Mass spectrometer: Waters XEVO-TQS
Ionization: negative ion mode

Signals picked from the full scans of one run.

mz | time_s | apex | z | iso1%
225.925 | 169 | 1.6e6 | - | -
137.128 | 169 | 1.5e6 | - | -
231.879 | 169 | 1.4e6 | - | -
212.481 | 169 | 1.2e6 | - | -
225.413 | 169 | 1.1e6 | - | -
314.847 | 169 | 1.1e6 | - | -
203.774 | 169 | 9.9e5 | - | -
226.053 | 169 | 9.6e5 | - | -
200.765 | 171 | 3.2e6 | - | -
201.214 | 171 | 3.1e6 | - | -
218.307 | 171 | 2.0e6 | - | -
123.363 | 171 | 1.7e6 | - | -
200.509 | 171 | 1.7e6 | - | -
136.808 | 171 | 1.6e6 | - | -
223.365 | 171 | 1.4e6 | - | -
156.719 | 171 | 1.3e6 | - | -
217.987 | 171 | 1.3e6 | - | -
223.237 | 171 | 1.1e6 | - | -
212.353 | 171 | 1.1e6 | - | -
217.411 | 174 | 3.7e6 | - | -
125.988 | 174 | 3.3e6 | - | -
132.710 | 174 | 3.1e6 | - | -
132.774 | 174 | 3.1e6 | - | -
132.966 | 174 | 3.0e6 | - | -
125.732 | 174 | 2.8e6 | - | -
133.030 | 174 | 2.6e6 | - | -
217.859 | 174 | 2.5e6 | - | -
232.263 | 174 | 2.3e6 | - | -
299.162 | 174 | 2.2e6 | - | -
200.573 | 174 | 1.9e6 | - | -
231.943 | 174 | 1.7e6 | - | -
299.034 | 174 | 1.6e6 | - | -
202.558 | 174 | 1.4e6 | - | -
299.098 | 174 | 1.2e6 | - | -
298.650 | 174 | 1.2e6 | - | -
221.252 | 174 | 1.2e6 | - | -
255.374 | 174 | 1.1e6 | - | -
126.244 | 174 | 1.0e6 | - | -
174.901 | 174 | 9.5e5 | - | -
233.736 | 174 | 7.8e5 | - | -
232.455 | 177 | 3.4e6 | - | -
125.668 | 177 | 3.1e6 | - | -
134.567 | 177 | 3.0e6 | - | -
126.180 | 177 | 3.0e6 | - | -
135.015 | 177 | 2.8e6 | - | -
125.540 | 177 | 2.8e6 | - | -
134.695 | 177 | 2.3e6 | - | -
235.336 | 177 | 2.1e6 | - | -
134.439 | 177 | 2.0e6 | - | -
136.680 | 177 | 1.7e6 | - | -
236.553 | 177 | 1.6e6 | - | -
125.476 | 177 | 1.5e6 | - | -
201.726 | 177 | 1.4e6 | - | -
298.778 | 177 | 1.3e6 | - | -
156.655 | 177 | 1.3e6 | - | -
298.970 | 177 | 1.2e6 | - | -
127.909 | 177 | 1.1e6 | - | -
127.845 | 177 | 1.1e6 | - | -
127.588 | 177 | 1.1e6 | - | -
146.603 | 177 | 1.1e6 | - | -
298.714 | 177 | 9.2e5 | - | -
298.458 | 177 | 8.7e5 | - | -
236.873 | 179 | 3.6e6 | - | -
140.457 | 179 | 3.6e6 | - | -
132.902 | 179 | 3.4e6 | - | -
132.582 | 179 | 3.0e6 | - | -
236.809 | 179 | 2.9e6 | - | -
146.795 | 179 | 2.9e6 | - | -
134.631 | 179 | 2.7e6 | - | -
146.667 | 179 | 2.7e6 | - | -
203.070 | 179 | 2.5e6 | - | -
135.143 | 179 | 2.3e6 | - | -
141.417 | 179 | 2.2e6 | - | -
202.878 | 179 | 2.2e6 | - | -
146.923 | 179 | 2.1e6 | - | -
134.887 | 179 | 2.1e6 | - | -
236.489 | 179 | 1.9e6 | - | -
136.872 | 179 | 1.8e6 | - | -
146.859 | 179 | 1.6e6 | - | -
136.936 | 179 | 1.6e6 | - | -
233.416 | 179 | 1.6e6 | - | -
237.257 | 179 | 1.6e6 | - | -
233.800 | 179 | 1.5e6 | - | -
147.179 | 179 | 1.5e6 | - | -
201.662 | 179 | 1.5e6 | - | -
125.348 | 179 | 1.4e6 | - | -
146.731 | 179 | 1.4e6 | - | -
147.244 | 179 | 1.1e6 | - | -
146.539 | 179 | 1.1e6 | - | -
179.190 | 179 | 1.0e6 | - | -
201.150 | 182 | 3.5e6 | - | -
200.958 | 182 | 3.3e6 | - | -
200.701 | 182 | 2.8e6 | - | -
201.086 | 182 | 2.8e6 | - | -
200.829 | 182 | 2.5e6 | - | -
135.079 | 182 | 2.2e6 | - | -
125.220 | 182 | 1.4e6 | - | -
217.603 | 182 | 1.3e6 | - | -
202.174 | 182 | 8.2e5 | - | -
255.502 | 184 | 1.5e6 | - | -
178.806 | 184 | 1.2e6 | - | -
125.092 | 184 | 1.2e6 | - | -
59.658 | 184 | 1.1e6 | - | -
236.425 | 184 | 1.0e6 | - | -
316.895 | 184 | 8.3e5 | - | -
200.445 | 184 | 7.3e5 | - | -
201.342 | 187 | 2.1e6 | - | -
201.982 | 187 | 1.3e6 | - | -
283.094 | 190 | 2.3e6 | - | -
135.847 | 190 | 1.7e6 | - | -
124.900 | 190 | 1.5e6 | - | -
136.104 | 190 | 1.3e6 | - | -
282.838 | 190 | 1.1e6 | - | -
170.868 | 190 | 1.0e6 | - | -
283.478 | 190 | 8.2e5 | - | -
120.994 | 192 | 3.8e6 | - | -
120.738 | 192 | 3.5e6 | - | -
121.250 | 192 | 3.1e6 | - | -
165.426 | 192 | 3.0e6 | - | -
121.314 | 192 | 2.3e6 | - | -
120.610 | 192 | 2.1e6 | - | -
159.024 | 192 | 1.7e6 | - | -
158.703 | 192 | 1.1e6 | - | -
168.947 | 192 | 9.7e5 | - | -
249.100 | 192 | 7.9e5 | - | -
120.546 | 195 | 2.1e6 | - | -
187.129 | 195 | 2.0e6 | - | -
172.468 | 195 | 1.2e6 | - | -
187.065 | 198 | 1.3e6 | - | -
217.475 | 198 | 6.0e5 | - | -
255.246 | 200 | 1.8e6 | - | -
159.088 | 200 | 1.3e6 | - | -
135.783 | 200 | 1.3e6 | - | -
135.655 | 200 | 9.9e5 | - | -
135.527 | 200 | 7.6e5 | - | -
255.630 | 200 | 6.4e5 | - | -
173.172 | 203 | 1.2e6 | - | -
118.689 | 203 | 8.8e5 | - | -
119.009 | 203 | 8.6e5 | - | -
94.552 | 206 | 1.2e6 | - | -
248.780 | 206 | 7.0e5 | - | -
213.185 | 206 | 5.8e5 | - | -
144.170 | 208 | 6.8e5 | - | -
172.852 | 211 | 2.1e6 | - | -
59.914 | 211 | 1.5e6 | - | -
154.926 | 211 | 1.1e6 | - | -
155.118 | 211 | 1.0e6 | - | -
266.833 | 211 | 7.6e5 | - | -
172.788 | 213 | 2.4e6 | - | -
196.924 | 213 | 1.6e6 | - | -
172.532 | 213 | 1.4e6 | - | -
173.236 | 213 | 1.3e6 | - | -
136.040 | 213 | 9.4e5 | - | -
342.950 | 213 | 8.5e5 | - | -
202.750 | 213 | 7.5e5 | - | -
173.108 | 216 | 1.6e6 | - | -
196.988 | 216 | 1.2e6 | - | -
196.732 | 216 | 1.1e6 | - | -
179.254 | 216 | 1.1e6 | - | -
166.898 | 216 | 7.4e5 | - | -
159.280 | 219 | 1.5e6 | - | -
249.036 | 219 | 1.5e6 | - | -
154.670 | 219 | 1.4e6 | - | -
232.775 | 219 | 1.3e6 | - | -
283.414 | 219 | 1.1e6 | - | -
196.860 | 219 | 9.9e5 | - | -
166.642 | 219 | 9.0e5 | - | -
282.710 | 219 | 8.1e5 | - | -
194.363 | 221 | 1.2e6 | - | -
203.006 | 221 | 1.1e6 | - | -
119.201 | 221 | 9.4e5 | - | -
117.153 | 224 | 3.4e6 | - | -
94.744 | 224 | 1.2e6 | - | -
94.488 | 224 | 6.8e5 | - | -
116.897 | 227 | 3.0e6 | - | -
195.004 | 229 | 3.7e6 | - | -
195.068 | 229 | 3.5e6 | - | -
195.132 | 229 | 3.1e6 | - | -
194.940 | 229 | 3.0e6 | - | -
194.619 | 229 | 2.4e6 | - | -
116.576 | 229 | 2.0e6 | - | -
195.260 | 229 | 1.9e6 | - | -
194.427 | 229 | 1.7e6 | - | -
317.919 | 232 | 3.8e6 | - | -
314.718 | 232 | 3.8e6 | - | -
321.120 | 232 | 3.8e6 | - | -
314.654 | 232 | 3.8e6 | - | -
318.559 | 232 | 3.3e6 | - | -
316.767 | 232 | 3.0e6 | - | -
316.895 | 232 | 2.8e6 | - | -
156.719 | 232 | 2.4e6 | - | -
239.433 | 232 | 2.4e6 | - | -
225.157 | 232 | 1.4e6 | - | -
254.670 | 232 | 1.1e6 | - | -
254.734 | 232 | 1.1e6 | - | -
242.826 | 235 | 3.8e6 | - | -
243.018 | 235 | 3.6e6 | - | -
236.873 | 235 | 3.4e6 | - | -
241.290 | 235 | 2.6e6 | - | -
156.975 | 235 | 2.1e6 | - | -
